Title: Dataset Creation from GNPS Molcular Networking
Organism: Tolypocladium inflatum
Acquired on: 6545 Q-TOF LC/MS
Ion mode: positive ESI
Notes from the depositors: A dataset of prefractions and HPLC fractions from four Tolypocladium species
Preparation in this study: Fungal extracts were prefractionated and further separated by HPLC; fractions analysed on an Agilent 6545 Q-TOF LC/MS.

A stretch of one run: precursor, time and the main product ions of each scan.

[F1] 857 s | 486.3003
59.0491 | 89
117.0687 | 39
148.0891 | 42
155.0735 | 39
181.0864 | 88
182.0974 | 100
194.0957 | 58
195.1034 | 55
198.1261 | 48
208.1166 | 50

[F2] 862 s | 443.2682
54.9847 | 68
55.0552 | 39
56.9640 | 62
95.0163 | 69
98.9752 | 46
111.0485 | 65
112.9910 | 78
123.0465 | 79
207.1035 | 33
323.2233 | 100

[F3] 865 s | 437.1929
55.0558 | 87
55.0849 | 4
67.0565 | 17
70.0655 | 100
81.0707 | 42
86.0967 | 81
111.1076 | 73
161.0992 | 18
212.1052 | 49
242.1921 | 38

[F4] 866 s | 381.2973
81.0703 | 63
86.0608 | 62
88.0751 | 65
103.0378 | 83
148.1184 | 45
266.1753 | 47
276.1590 | 45
311.2928 | 81
340.1817 | 46
381.2934 | 100

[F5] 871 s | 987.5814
657.5802 | 9
806.0023 | 4
809.4917 | 3
924.9860 | 1
950.4715 | 3
987.5831 | 100

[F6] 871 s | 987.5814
517.1156 | 6
545.2817 | 4
614.5153 | 3
697.6073 | 5
709.3741 | 3
718.4874 | 2
987.5786 | 100

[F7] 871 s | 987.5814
58.0642 | 17
184.0730 | 14
198.1851 | 16
545.2748 | 76
546.2860 | 16
663.3809 | 24
709.3927 | 24
736.4124 | 14
899.3682 | 16
987.5773 | 100

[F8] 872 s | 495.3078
121.1026 | 11
127.0521 | 10
135.1203 | 6
196.0878 | 11
265.1013 | 6
287.1467 | 7
307.2189 | 8
340.3607 | 8
355.2267 | 10
495.3086 | 100

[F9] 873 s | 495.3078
91.0536 | 58
173.0953 | 19
211.0881 | 43
233.8152 | 62
310.3059 | 100
326.2775 | 26
368.3303 | 62
370.3499 | 21
375.1609 | 54
434.3989 | 23

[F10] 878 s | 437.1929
87.0453 | 5
119.0856 | 2
123.1183 | 4
180.1760 | 2
184.1356 | 8
201.1649 | 8
272.1104 | 2
334.1649 | 2
366.0099 | 2
437.1958 | 100

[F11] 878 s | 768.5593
380.2883 | 1
590.4899 | 1
612.4673 | 1
613.4735 | 1
653.9225 | 1
768.5614 | 100

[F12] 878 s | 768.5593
111.0428 | 9
157.0479 | 5
185.0408 | 4
203.0545 | 4
287.1711 | 5
320.2562 | 4
514.3334 | 20
515.3429 | 7
606.5056 | 14
768.5607 | 100

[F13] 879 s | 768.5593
133.0865 | 1
143.1161 | 1
203.0534 | 1
588.4967 | 1
595.5569 | 1
643.2280 | 1
768.5609 | 100

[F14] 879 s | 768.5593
111.1162 | 5
203.0520 | 6
319.2609 | 7
481.3116 | 5
514.3326 | 11
515.3410 | 5
588.4923 | 11
607.5074 | 8
750.5425 | 5
768.5611 | 100

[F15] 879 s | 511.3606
70.0660 | 3
89.0611 | 11
100.1119 | 3
165.1556 | 5
228.2309 | 4
229.1535 | 3
256.2643 | 8
268.2627 | 5
314.3014 | 3
511.3607 | 100

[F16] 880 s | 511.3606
57.0712 | 100
69.0709 | 19
70.0661 | 72
72.0451 | 27
83.0863 | 23
88.0765 | 21
94.0668 | 15
100.1127 | 17
102.0925 | 20
315.2174 | 17

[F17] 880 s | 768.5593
207.1006 | 1
588.4891 | 1
768.5599 | 100

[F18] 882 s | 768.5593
72.0802 | 1
177.1138 | 1
184.0704 | 1
292.1447 | 1
367.1980 | 1
514.3297 | 1
546.3635 | 1
640.4168 | 1
745.4716 | 1
768.5584 | 100

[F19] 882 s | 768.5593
57.0690 | 11
81.0310 | 7
95.0104 | 6
101.1052 | 5
184.0704 | 9
514.3292 | 25
588.5042 | 5
606.5135 | 5
750.5422 | 10
768.5590 | 100

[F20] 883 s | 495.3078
71.0858 | 8
89.0586 | 8
111.9317 | 6
167.1418 | 11
198.1565 | 4
247.2038 | 5
298.1863 | 8
355.2214 | 13
452.0978 | 3
495.3071 | 100

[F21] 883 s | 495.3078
89.0573 | 29
98.9854 | 20
277.8034 | 24
290.1567 | 10
331.2860 | 10
355.2260 | 100
375.2009 | 25
423.4316 | 23
438.2408 | 11
495.3099 | 16

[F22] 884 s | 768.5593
201.1265 | 12
341.2424 | 10
361.1595 | 21
426.8293 | 5
477.3636 | 5
488.8783 | 13
542.2902 | 4
648.9645 | 10
703.4745 | 29
768.5573 | 100

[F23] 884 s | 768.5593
114.0892 | 5
116.0689 | 7
133.0842 | 9
155.0996 | 12
184.0722 | 15
336.0794 | 5
471.2941 | 8
593.3635 | 5
690.6580 | 7
768.5601 | 100

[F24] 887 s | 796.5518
184.0738 | 80
241.2211 | 4
701.3949 | 4
714.9324 | 4
752.9749 | 14
778.9684 | 7
780.5579 | 41
782.5524 | 4
782.7255 | 8
796.5540 | 100

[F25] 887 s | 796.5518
57.0702 | 15
86.0979 | 21
87.0994 | 14
111.0461 | 15
125.0944 | 11
184.0738 | 100
185.0754 | 8
211.1327 | 13
227.1298 | 10
251.0542 | 8

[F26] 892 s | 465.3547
58.0645 | 61
70.0291 | 31
89.0589 | 96
107.0867 | 100
175.1090 | 57
183.1459 | 100
205.9539 | 34
384.8889 | 41
393.2097 | 41
399.2832 | 63

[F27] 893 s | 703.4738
73.0670 | 4
163.1221 | 2
247.1496 | 4
371.1008 | 1
482.3455 | 4
511.2653 | 2
620.8623 | 3
666.9246 | 2
688.7101 | 1
703.4762 | 100

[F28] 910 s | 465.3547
67.0556 | 90
71.0863 | 55
89.0606 | 61
113.0725 | 52
124.1118 | 67
160.0960 | 68
175.1045 | 56
271.2041 | 42
283.2615 | 100
338.1727 | 52

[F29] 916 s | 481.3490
69.0702 | 100
113.0590 | 55
238.8709 | 57
240.2327 | 65
242.2512 | 26
266.1752 | 36
270.2795 | 49
283.2630 | 31
369.2262 | 86
441.7992 | 79

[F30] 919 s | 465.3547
57.0684 | 100
86.0931 | 30
89.0591 | 74
97.0623 | 64
155.0100 | 41
205.9535 | 81
242.9551 | 41
243.1949 | 55
258.2249 | 61
296.1872 | 60

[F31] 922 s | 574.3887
69.0699 | 5
97.0653 | 10
198.1275 | 100
199.1308 | 28
250.1578 | 5
263.2365 | 3
266.1911 | 17
267.1926 | 7
472.3169 | 4
574.3855 | 11

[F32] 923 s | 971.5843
151.0339 | 1
307.1888 | 1
397.2249 | 1
529.2759 | 2
570.4467 | 1
647.3848 | 1
677.3898 | 1
693.3973 | 3
720.4115 | 1
971.5865 | 100

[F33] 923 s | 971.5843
369.2013 | 15
459.2360 | 10
529.2779 | 24
677.3983 | 6
678.4001 | 8
693.3948 | 32
694.3972 | 11
719.4128 | 17
720.4217 | 12
971.5880 | 100

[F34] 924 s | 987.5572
74.0724 | 2
363.1936 | 2
495.2027 | 4
643.2889 | 2
703.5208 | 1
811.9927 | 2
937.9370 | 6
945.6476 | 3
947.9773 | 1
987.5594 | 100

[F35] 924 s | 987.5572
365.8674 | 4
500.2530 | 9
584.1879 | 5
651.0340 | 4
687.9120 | 3
696.6753 | 4
716.3619 | 3
799.7530 | 3
954.6049 | 3
987.5585 | 100

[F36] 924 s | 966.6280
57.0714 | 3
64.9775 | 2
188.0838 | 4
203.1086 | 25
204.1113 | 3
219.1729 | 2
244.8426 | 2
259.1702 | 100
260.1735 | 26
419.1831 | 1

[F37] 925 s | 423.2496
69.0712 | 57
112.9892 | 100
116.9477 | 56
124.9899 | 61
126.9683 | 61
129.0009 | 49
139.0068 | 72
156.9792 | 73
158.9770 | 67
201.0190 | 48

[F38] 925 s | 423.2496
57.0712 | 40
57.9352 | 67
98.9619 | 50
98.9749 | 100
100.9690 | 72
112.9696 | 41
112.9899 | 64
122.9737 | 52
158.9731 | 41
172.9910 | 73

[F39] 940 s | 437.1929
67.0552 | 94
95.0847 | 27
109.1006 | 63
111.0820 | 63
151.0869 | 100
210.1481 | 66
248.9580 | 34
271.1704 | 19
331.2246 | 16
437.1965 | 73

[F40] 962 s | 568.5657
88.0771 | 4
89.0605 | 12
89.0780 | 5
137.0579 | 4
283.2624 | 8
284.2944 | 13
311.2970 | 10
352.9765 | 5
469.1377 | 4
568.5710 | 100

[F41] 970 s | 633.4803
133.0874 | 7
158.9891 | 3
244.1323 | 6
301.2724 | 12
306.1899 | 7
311.2953 | 7
353.2195 | 9
579.3519 | 6
581.2366 | 7
633.4806 | 100

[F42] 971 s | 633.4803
77.0610 | 22
89.0608 | 32
177.1104 | 21
218.9104 | 24
252.1580 | 56
311.2960 | 41
321.1794 | 100
382.3304 | 34
383.3355 | 59
633.4877 | 72

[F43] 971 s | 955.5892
143.0869 | 1
167.1015 | 1
179.0674 | 2
265.1458 | 1
283.1642 | 2
369.2014 | 1
428.2513 | 2
644.3046 | 1
734.4315 | 1
955.5929 | 100

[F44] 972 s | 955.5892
219.1758 | 11
357.2037 | 7
369.2036 | 11
443.2409 | 10
444.2479 | 6
473.2544 | 21
677.4069 | 18
678.4127 | 7
703.4197 | 19
955.5946 | 100

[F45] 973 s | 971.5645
413.2078 | 2
634.3246 | 1
687.5228 | 1
742.7054 | 1
897.5275 | 1
939.9138 | 1
956.6232 | 1
971.5709 | 100

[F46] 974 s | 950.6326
259.1689 | 100
260.1722 | 31
640.4287 | 10
692.3533 | 4
803.4683 | 5
804.4637 | 6
859.5322 | 14
862.5370 | 4
878.5603 | 6
897.5751 | 5

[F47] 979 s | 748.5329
424.2198 | 1
463.3016 | 1
521.2979 | 1
611.5386 | 2
671.3469 | 2
712.7550 | 1
748.5378 | 100

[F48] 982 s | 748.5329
89.0592 | 1
748.5386 | 100

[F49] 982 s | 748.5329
71.0866 | 1
318.2421 | 2
342.1154 | 1
496.3239 | 4
497.3317 | 1
524.3220 | 1
552.4666 | 1
568.4696 | 1
730.5331 | 1
748.5378 | 100

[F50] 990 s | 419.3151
57.0703 | 59
71.0487 | 10
71.0861 | 93
85.1022 | 23
110.0977 | 9
121.0294 | 9
121.1013 | 7
149.0239 | 100
178.1340 | 10
187.0511 | 8

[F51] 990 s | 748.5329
169.1935 | 6
216.1363 | 4
231.1168 | 9
314.2459 | 20
327.1762 | 14
508.3209 | 10
563.2816 | 3
706.4265 | 3
748.5417 | 100

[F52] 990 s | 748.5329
89.0607 | 11
109.0997 | 20
111.0787 | 16
337.2740 | 9
409.1844 | 7
470.3470 | 10
496.3266 | 9
550.3361 | 14
587.4778 | 17
748.5349 | 100

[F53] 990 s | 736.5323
88.0453 | 6
133.0878 | 7
181.0446 | 4
403.0344 | 7
450.2547 | 7
469.7776 | 11
473.1756 | 7
690.2218 | 5
693.0010 | 7
736.5374 | 100

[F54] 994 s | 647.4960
89.0603 | 3
113.0579 | 3
270.2108 | 2
311.2956 | 3
335.1960 | 10
376.2806 | 1
382.3317 | 4
601.4951 | 2
615.3619 | 2
647.5005 | 100

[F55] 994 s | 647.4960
266.1750 | 59
267.1745 | 9
311.2954 | 57
312.3003 | 15
335.1969 | 100
348.1972 | 8
376.2871 | 9
382.3342 | 26
383.3310 | 9
647.4998 | 35

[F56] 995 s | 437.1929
60.0461 | 29
86.0964 | 51
121.1020 | 38
135.1160 | 9
147.0467 | 50
162.1051 | 56
437.1917 | 100

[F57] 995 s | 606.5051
89.0603 | 28
115.1106 | 7
133.0856 | 30
155.0980 | 4
177.1133 | 16
297.2655 | 6
324.2108 | 6
513.2683 | 5
591.3565 | 9
606.5091 | 100

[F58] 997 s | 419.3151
57.0703 | 93
58.0725 | 9
71.0860 | 71
85.1010 | 26
149.0235 | 100
150.0276 | 6
175.0878 | 8
257.8503 | 8
262.0797 | 8
302.1887 | 9

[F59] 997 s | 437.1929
55.0565 | 25
89.0634 | 17
107.0614 | 89
121.0684 | 46
121.0799 | 17
147.0420 | 84
202.0145 | 26
291.8121 | 17
305.1277 | 37
437.1967 | 100

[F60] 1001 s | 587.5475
178.1158 | 5
234.1487 | 2
250.1799 | 1
276.1204 | 4
314.2515 | 3
328.2975 | 2
353.2141 | 1
458.8036 | 1
544.3586 | 1
587.5503 | 100

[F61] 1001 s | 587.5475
83.0855 | 100
132.0693 | 33
166.1569 | 54
203.2213 | 28
211.1336 | 66
250.1634 | 33
350.2801 | 52
459.1762 | 89
491.4063 | 43
587.5407 | 60

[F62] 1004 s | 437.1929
73.0277 | 77
73.0491 | 2
85.1018 | 67
98.9610 | 17
174.1144 | 57
175.1293 | 16
253.0630 | 45
331.2177 | 23
437.1973 | 100

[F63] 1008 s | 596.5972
69.0732 | 2
95.0870 | 1
195.1205 | 1
283.2642 | 7
284.2690 | 2
311.3023 | 2
312.3268 | 3
324.2120 | 1
340.3596 | 10
596.6005 | 100

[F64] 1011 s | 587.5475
57.0706 | 100
107.0854 | 16
135.0059 | 5
198.1309 | 18
296.3001 | 14
313.2466 | 23
324.1843 | 17
334.2531 | 9
516.0736 | 2
572.5148 | 17

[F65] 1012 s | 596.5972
57.0711 | 3
71.0863 | 2
283.2642 | 7
284.2647 | 2
311.2980 | 2
312.3279 | 2
340.3583 | 11
341.3618 | 1
360.2573 | 1
596.6006 | 100

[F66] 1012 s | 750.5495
99.0812 | 1
184.0739 | 2
750.5532 | 100

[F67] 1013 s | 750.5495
84.0204 | 30
89.0632 | 34
184.0758 | 52
202.0491 | 28
203.0556 | 32
320.2598 | 56
496.3321 | 90
570.4925 | 46
588.5081 | 100
732.5493 | 48

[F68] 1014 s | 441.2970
119.0873 | 90
171.0109 | 56
207.0347 | 36
315.1635 | 82
316.1646 | 100
341.0233 | 35
369.7996 | 37
371.2233 | 26
385.2071 | 41
387.1286 | 23

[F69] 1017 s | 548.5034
56.0525 | 18
81.0738 | 11
259.2578 | 22
272.2745 | 36
276.2852 | 100
277.2690 | 11
277.2885 | 20
368.3373 | 12
530.5265 | 15
531.5281 | 15

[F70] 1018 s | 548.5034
60.0482 | 44
69.0742 | 81
83.0909 | 50
93.0761 | 44
95.0909 | 48
97.1066 | 46
105.0760 | 38
108.0873 | 53
276.2843 | 100
277.2883 | 48

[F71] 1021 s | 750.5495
96.0179 | 6
113.0206 | 12
185.0421 | 17
203.0539 | 5
320.2563 | 29
321.2602 | 6
496.3255 | 30
497.3267 | 8
571.4882 | 5
750.5504 | 100

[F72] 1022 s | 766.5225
125.0964 | 1
133.0844 | 4
184.0725 | 2
230.1983 | 2
253.1842 | 1
310.1906 | 2
522.1848 | 1
666.0323 | 2
671.3450 | 2
766.5230 | 100

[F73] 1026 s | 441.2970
97.1002 | 2
171.0049 | 3
189.0145 | 3
205.1083 | 3
229.1614 | 2
315.1579 | 8
316.1611 | 6
355.1874 | 2
369.7973 | 2
441.3000 | 100

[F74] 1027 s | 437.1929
89.0592 | 3
171.0045 | 1
215.1830 | 1
239.1491 | 1
301.1418 | 2
302.2454 | 1
315.1547 | 3
404.3245 | 3
419.4333 | 2
437.1963 | 100

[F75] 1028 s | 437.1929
67.0542 | 20
135.0795 | 45
147.0452 | 40
161.1410 | 21
163.1491 | 13
176.1072 | 12
186.1237 | 45
379.1820 | 24
419.1870 | 9
437.1879 | 100

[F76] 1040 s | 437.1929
80.9494 | 1
277.9673 | 1
303.1243 | 2
315.1599 | 4
421.6523 | 1
437.1984 | 100

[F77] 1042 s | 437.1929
73.0290 | 35
86.0959 | 37
114.0905 | 37
225.1647 | 27
278.1149 | 71
294.1971 | 62
338.2862 | 100
377.1750 | 62
424.1921 | 49
437.1895 | 9

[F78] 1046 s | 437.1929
81.0710 | 33
99.0089 | 19
186.1299 | 51
256.0906 | 26
273.1915 | 8
355.2073 | 7
357.3521 | 9
386.1732 | 17
410.2178 | 4
437.1959 | 100

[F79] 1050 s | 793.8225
89.0605 | 5
169.1964 | 4
185.0797 | 4
186.2207 | 7
291.2151 | 9
368.2742 | 5
397.4184 | 100
397.7161 | 5
398.4215 | 37
399.4201 | 12

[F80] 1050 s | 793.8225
89.0612 | 10
133.0883 | 7
158.1915 | 5
161.1157 | 6
186.2236 | 20
314.2476 | 8
397.4180 | 100
398.4216 | 44
399.4213 | 5
447.2306 | 5

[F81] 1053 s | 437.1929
89.0605 | 1
160.1029 | 1
161.1047 | 2
258.1585 | 2
351.1785 | 2
398.1899 | 2
422.3640 | 1
437.1966 | 100

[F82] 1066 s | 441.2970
69.0755 | 52
87.0527 | 28
89.0642 | 36
90.0694 | 45
118.9812 | 43
133.0914 | 100
171.0103 | 28
230.2523 | 27
315.1648 | 53
316.1704 | 74

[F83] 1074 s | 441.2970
57.0730 | 10
133.0872 | 6
140.0275 | 5
163.1005 | 5
219.2156 | 1
281.1920 | 5
331.0562 | 11
341.0220 | 2
359.1839 | 1
441.3008 | 100

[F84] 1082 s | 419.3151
55.0548 | 5
57.0702 | 31
71.0861 | 38
72.0889 | 5
83.0844 | 3
85.1006 | 12
86.1050 | 5
149.0237 | 100
150.0264 | 5
172.9690 | 3

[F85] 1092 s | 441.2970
58.0735 | 16
89.0590 | 13
119.0851 | 12
161.1184 | 8
171.0027 | 8
315.1572 | 9
367.8022 | 15
405.2633 | 10
427.3112 | 6
441.2998 | 100

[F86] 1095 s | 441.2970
177.1125 | 13
240.1580 | 16
271.1598 | 7
283.0995 | 9
315.1609 | 15
315.1792 | 14
336.1628 | 6
400.1409 | 12
400.1747 | 8
441.3001 | 100

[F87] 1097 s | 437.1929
71.0860 | 4
89.0585 | 3
101.0584 | 5
174.1264 | 5
259.0933 | 1
300.2302 | 1
302.2471 | 2
304.0493 | 4
394.8373 | 1
437.1963 | 100

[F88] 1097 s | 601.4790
133.0858 | 3
168.9626 | 4
188.1242 | 4
189.1129 | 11
303.1825 | 11
321.2383 | 9
322.2376 | 5
451.1899 | 7
525.2814 | 8
601.4782 | 100

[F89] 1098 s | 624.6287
55.0550 | 1
57.0713 | 1
81.0704 | 1
133.0881 | 1
223.0648 | 1
311.2967 | 7
312.3038 | 1
340.3601 | 8
341.3601 | 2
624.6324 | 100

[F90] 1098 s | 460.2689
57.0346 | 4
69.0339 | 4
119.0868 | 100
120.0896 | 12
135.0817 | 32
136.0843 | 5
147.0668 | 8
281.1360 | 10
282.1443 | 4
415.2087 | 8

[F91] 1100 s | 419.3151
57.0704 | 44
58.0737 | 5
60.0562 | 5
71.0855 | 100
85.1006 | 32
149.0234 | 77
149.1845 | 3
150.0244 | 5
349.1614 | 3
376.2607 | 4

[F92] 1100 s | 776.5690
125.0809 | 1
127.1480 | 5
184.0725 | 1
258.2558 | 2
333.2040 | 2
353.2125 | 3
497.2790 | 3
634.7335 | 3
731.5182 | 2
776.5612 | 100

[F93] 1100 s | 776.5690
97.0625 | 4
133.0872 | 4
184.0734 | 5
329.1699 | 3
455.1864 | 2
487.2968 | 3
496.3226 | 5
506.3268 | 3
575.5342 | 2
776.5634 | 100

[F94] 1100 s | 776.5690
98.9815 | 17
122.0206 | 31
184.0735 | 41
185.0402 | 17
203.0524 | 50
283.0461 | 26
398.3045 | 26
478.3122 | 22
496.3260 | 17
776.5633 | 100

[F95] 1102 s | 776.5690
81.0334 | 25
90.9777 | 36
119.0830 | 20
126.0748 | 21
126.1015 | 24
185.0402 | 37
408.2756 | 29
496.3221 | 28
616.5238 | 20
776.5666 | 100

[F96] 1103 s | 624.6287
70.0656 | 2
89.0590 | 1
311.2970 | 5
312.2995 | 1
340.3583 | 11
341.3614 | 1
358.3723 | 1
624.6338 | 100

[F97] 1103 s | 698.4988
119.0858 | 100
120.0897 | 3
129.0556 | 3
385.2958 | 7
386.2972 | 3
519.3711 | 4
653.4434 | 27
654.4470 | 14
655.4520 | 6
698.5019 | 13

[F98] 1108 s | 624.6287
57.0709 | 1
102.0926 | 1
311.2959 | 9
312.2987 | 1
340.3593 | 9
341.3590 | 2
382.3309 | 1
581.7412 | 1
624.6335 | 100

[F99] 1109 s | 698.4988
83.0859 | 4
97.0280 | 4
119.0857 | 100
120.0896 | 9
129.0555 | 5
133.0652 | 9
385.2963 | 6
653.4438 | 28
654.4473 | 12
698.4994 | 8

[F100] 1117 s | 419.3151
57.0706 | 56
71.0857 | 73
85.1023 | 15
95.0865 | 4
149.0224 | 100
150.0254 | 7
169.1947 | 4
269.0884 | 3
376.2614 | 5
377.2570 | 4

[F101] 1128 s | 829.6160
111.1193 | 2
123.1201 | 2
151.1476 | 2
509.3354 | 1
657.5137 | 2
658.5164 | 1
737.2756 | 1
769.7667 | 1
788.4789 | 1
829.6241 | 100

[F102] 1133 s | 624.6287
57.0715 | 1
102.0913 | 1
125.0981 | 1
271.2819 | 1
311.2983 | 9
312.2993 | 1
340.3595 | 9
341.2429 | 1
341.3637 | 2
624.6354 | 100

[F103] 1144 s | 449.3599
147.1009 | 4
149.0241 | 4
184.0737 | 6
239.1486 | 3
240.2294 | 4
266.2827 | 3
306.9362 | 3
385.3051 | 4
409.1745 | 8
449.3597 | 100

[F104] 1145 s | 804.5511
86.0967 | 5
146.9831 | 6
466.2418 | 1
621.4860 | 8
622.4887 | 4
623.4923 | 1
745.4812 | 15
746.4856 | 8
747.4896 | 1
804.5574 | 100

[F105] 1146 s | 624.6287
88.0778 | 2
102.0916 | 2
175.1317 | 1
298.3096 | 2
311.2980 | 11
321.2073 | 1
340.3582 | 9
341.2438 | 2
341.3627 | 2
624.6333 | 100

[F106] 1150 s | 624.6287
69.0705 | 1
88.0743 | 2
102.0903 | 1
133.0865 | 2
311.3006 | 7
312.3021 | 1
324.9663 | 2
340.3591 | 9
371.1014 | 1
624.6336 | 100

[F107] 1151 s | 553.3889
57.0702 | 4
70.0638 | 3
89.0619 | 3
263.2000 | 5
311.2965 | 3
313.1823 | 100
314.1850 | 19
315.1832 | 12
491.3862 | 2
553.3942 | 93

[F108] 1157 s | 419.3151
57.0706 | 85
71.0860 | 100
85.1007 | 54
86.1063 | 5
149.0239 | 100
150.0271 | 7
226.9514 | 7
376.2552 | 7
377.2578 | 6
394.1661 | 8

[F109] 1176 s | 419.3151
57.0703 | 36
71.0854 | 50
93.0314 | 6
135.1151 | 3
149.0234 | 100
150.0269 | 14
165.0482 | 8
275.1731 | 3
302.1856 | 3
376.2582 | 2

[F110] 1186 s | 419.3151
57.0705 | 65
58.0751 | 3
71.0863 | 54
85.1018 | 52
86.1036 | 4
145.0643 | 4
149.0233 | 100
150.0287 | 10
262.0809 | 8
376.2608 | 8

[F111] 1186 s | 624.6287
241.1423 | 3
311.2928 | 6
312.2953 | 4
340.3598 | 14
341.3629 | 4
347.1714 | 5
473.0337 | 3
534.2968 | 2
611.4355 | 2
624.6323 | 100

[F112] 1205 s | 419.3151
57.0703 | 82
71.0861 | 50
72.0877 | 8
121.0273 | 11
132.0574 | 9
149.0235 | 100
150.0283 | 22
262.0813 | 13
361.2004 | 5
374.2736 | 6

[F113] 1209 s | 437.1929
223.1516 | 2
293.1389 | 1
302.0643 | 3
327.1719 | 1
402.3432 | 2
437.1975 | 100

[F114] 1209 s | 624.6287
82.0660 | 5
119.0855 | 6
177.1111 | 4
226.1845 | 4
340.3606 | 7
341.3637 | 4
342.2427 | 5
369.2303 | 5
437.1947 | 6
624.6326 | 100

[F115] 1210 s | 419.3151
57.0705 | 32
65.0388 | 2
71.0861 | 37
85.1013 | 14
93.0341 | 3
121.0284 | 11
149.0239 | 100
150.0266 | 6
233.0056 | 3
262.0794 | 3

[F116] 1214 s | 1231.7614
937.5719 | 1
953.5714 | 1
1231.7617 | 100

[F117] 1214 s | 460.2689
89.0613 | 5
117.0567 | 2
119.0864 | 100
120.0895 | 13
133.0655 | 7
135.0815 | 28
136.0872 | 2
173.0983 | 4
415.2098 | 6
416.2162 | 3

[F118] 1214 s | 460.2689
69.0342 | 64
69.0714 | 19
79.0564 | 14
83.0504 | 15
85.0301 | 26
91.0549 | 67
107.0859 | 90
119.0865 | 100
135.0809 | 23
264.1606 | 14
